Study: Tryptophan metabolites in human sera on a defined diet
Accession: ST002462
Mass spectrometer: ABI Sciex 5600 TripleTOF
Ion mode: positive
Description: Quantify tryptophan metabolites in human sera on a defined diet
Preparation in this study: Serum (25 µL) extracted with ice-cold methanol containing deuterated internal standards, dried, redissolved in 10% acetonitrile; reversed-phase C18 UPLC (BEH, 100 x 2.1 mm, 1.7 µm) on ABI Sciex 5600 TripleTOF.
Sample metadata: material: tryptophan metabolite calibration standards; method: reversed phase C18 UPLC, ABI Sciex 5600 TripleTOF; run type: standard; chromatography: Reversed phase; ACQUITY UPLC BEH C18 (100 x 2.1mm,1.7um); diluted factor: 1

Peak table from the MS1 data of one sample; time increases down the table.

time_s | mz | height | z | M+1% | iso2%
718 | 179.163 | 1.7e2 | - | - | -
718 | 135.939 | 1.6e2 | - | - | -
718 | 155.123 | 1.6e2 | - | - | -
718 | 128.083 | 1.4e2 | - | - | -
718 | 217.184 | 1.1e2 | - | - | -
718 | 275.195 | 1.1e2 | - | - | -
718 | 101.951 | 9.1e1 | - | - | -
718 | 83.055 | 8.7e1 | - | - | -
718 | 240.225 | 8.2e1 | - | - | -
718 | 165.085 | 8.2e1 | - | - | -
718 | 104.962 | 6.5e1 | - | - | -
720 | 85.001 | 1.5e2 | - | - | -
720 | 153.143 | 9.8e1 | - | - | -
720 | 52.008 | 8.8e1 | - | - | -
720 | 151.129 | 8.0e1 | - | - | -
720 | 414.323 | 7.9e1 | - | - | -
720 | 81.076 | 7.5e1 | - | - | -
720 | 131.963 | 5.5e1 | - | - | -
722 | 220.207 | 2.1e2 | - | - | -
722 | 209.138 | 1.8e2 | - | - | -
722 | 224.097 | 1.8e2 | - | - | -
722 | 223.156 | 1.8e2 | - | - | -
722 | 169.105 | 1.5e2 | - | - | -
722 | 183.123 | 1.4e2 | - | - | -
722 | 195.163 | 1.2e2 | - | - | -
722 | 125.106 | 1.1e2 | - | - | -
722 | 141.084 | 1.1e2 | - | - | -
722 | 309.208 | 8.3e1 | - | - | -
725 | 97.976 | 2.1e2 | - | - | -
725 | 204.160 | 9.7e1 | - | - | -
725 | 153.104 | 6.1e1 | - | - | -
727 | 129.082 | 8.9e1 | - | - | -
729 | 293.174 | 1.1e2 | - | - | -
729 | 209.178 | 1.1e2 | - | - | -
729 | 143.097 | 1.0e2 | - | - | -
729 | 325.202 | 9.6e1 | - | - | -
729 | 270.310 | 8.7e1 | - | - | -
729 | 152.086 | 8.0e1 | - | - | -
729 | 253.172 | 7.8e1 | - | - | -
729 | 170.115 | 7.4e1 | - | - | -
